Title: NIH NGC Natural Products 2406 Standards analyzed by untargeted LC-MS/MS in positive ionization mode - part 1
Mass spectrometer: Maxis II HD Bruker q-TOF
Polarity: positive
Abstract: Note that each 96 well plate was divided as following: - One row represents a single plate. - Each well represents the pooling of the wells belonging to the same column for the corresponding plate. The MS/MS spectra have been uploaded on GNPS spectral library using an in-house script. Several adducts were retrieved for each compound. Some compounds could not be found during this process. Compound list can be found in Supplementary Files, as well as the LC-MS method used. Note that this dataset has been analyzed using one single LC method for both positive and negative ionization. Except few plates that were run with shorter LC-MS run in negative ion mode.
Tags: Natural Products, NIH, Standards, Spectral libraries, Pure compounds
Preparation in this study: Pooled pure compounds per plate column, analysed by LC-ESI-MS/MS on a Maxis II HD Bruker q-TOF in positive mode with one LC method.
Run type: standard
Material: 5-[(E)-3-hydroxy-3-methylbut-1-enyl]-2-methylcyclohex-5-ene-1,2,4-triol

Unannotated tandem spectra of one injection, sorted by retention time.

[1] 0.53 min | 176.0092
(146.007,16);
(125.009,4);
(116.007,31);
(107.991,7);
(106.998,6);
(104.013,28);
(96.001,7);
(95.009,100);
(87.113,4);
(86.992,20);
(86.003,44);
(76.998,15)

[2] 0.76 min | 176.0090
(146.011,10);
(126.841,4);
(125.019,13);
(117.987,13);
(116.991,9);
(116.005,43);
(112.003,6);
(107.002,13);
(104.014,58);
(102.018,7);
(95.996,7);
(95.009,100);
(89.919,10);
(86.991,23);
(86.004,70);
(79.020,6);
(78.013,6);
(76.997,24)

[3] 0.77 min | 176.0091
(146.009,20);
(125.011,13);
(117.001,5);
(116.005,18);
(110.037,6);
(109.999,5);
(107.000,4);
(105.016,5);
(104.012,33);
(95.999,20);
(95.009,100);
(86.994,9);
(86.003,42);
(77.985,9);
(76.999,16)

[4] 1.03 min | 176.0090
(146.005,7);
(125.008,9);
(118.001,9);
(116.006,19);
(104.014,57);
(99.007,8);
(96.935,4);
(96.002,17);
(95.009,100);
(94.944,6);
(86.995,12);
(86.003,22);
(76.997,12)

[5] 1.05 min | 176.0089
(155.980,6);
(146.008,11);
(126.011,4);
(125.012,10);
(116.004,16);
(107.998,5);
(107.901,7);
(107.107,5);
(107.000,14);
(105.005,6);
(104.016,39);
(103.996,6);
(99.004,5);
(95.998,10);
(95.009,100);
(86.004,37);
(78.989,10);
(77.990,19);
(76.998,9)

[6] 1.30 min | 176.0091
(146.008,13);
(137.005,17);
(125.013,9);
(118.004,10);
(116.007,28);
(109.001,10);
(107.004,7);
(104.015,48);
(101.001,5);
(97.003,12);
(95.010,100);
(86.994,31);
(86.002,13);
(85.987,4);
(79.023,5);
(76.998,22)

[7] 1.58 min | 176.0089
(146.006,15);
(136.999,9);
(125.009,8);
(116.995,7);
(116.005,8);
(106.997,7);
(105.016,6);
(104.013,23);
(98.004,5);
(97.005,5);
(96.003,9);
(95.009,100);
(87.996,4);
(86.993,8);
(86.002,29);
(77.986,7);
(76.998,5)

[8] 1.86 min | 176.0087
(148.121,8);
(146.080,11);
(146.007,24);
(145.066,5);
(143.079,6);
(137.003,6);
(125.009,10);
(118.002,6);
(117.070,7);
(116.004,24);
(115.054,6);
(106.075,5);
(104.013,44);
(96.995,8);
(96.004,17);
(95.009,100);
(92.058,7);
(86.995,8);
(86.002,50);
(80.998,11);
(77.994,8);
(76.997,18)

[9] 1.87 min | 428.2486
(412.224,11);
(411.226,100);
(324.179,8);
(323.165,8);
(287.147,17);
(261.134,9);
(221.143,6);
(199.982,7);
(199.094,9);
(195.122,6);
(175.095,6);
(155.068,23);
(143.067,7);
(139.073,6);
(133.086,34);
(111.046,13);
(107.070,7);
(99.042,16);
(90.063,6);
(89.062,10);
(87.042,8);
(83.048,16)

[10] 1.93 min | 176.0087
(146.014,8);
(125.012,6);
(116.989,4);
(116.005,30);
(109.985,5);
(107.990,5);
(107.001,10);
(104.016,35);
(95.997,6);
(95.009,100);
(87.996,8);
(86.993,17);
(86.003,30);
(76.997,7)

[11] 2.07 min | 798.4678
(798.468,76);
(783.448,16);
(782.445,43);
(781.443,100);
(543.310,15);
(375.201,19);
(331.176,12);
(287.145,19);
(283.175,20);
(244.126,10);
(243.121,46);
(239.151,10);
(221.142,11);
(201.113,12);
(199.098,48);
(177.110,15);
(155.071,24);
(133.086,73);
(111.044,45);
(95.047,12);
(89.061,64);
(87.044,27)

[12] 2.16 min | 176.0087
(146.007,5);
(137.003,6);
(116.004,22);
(104.015,19);
(96.001,12);
(95.008,100);
(86.002,20);
(77.985,11);
(76.994,6);
(72.989,5)
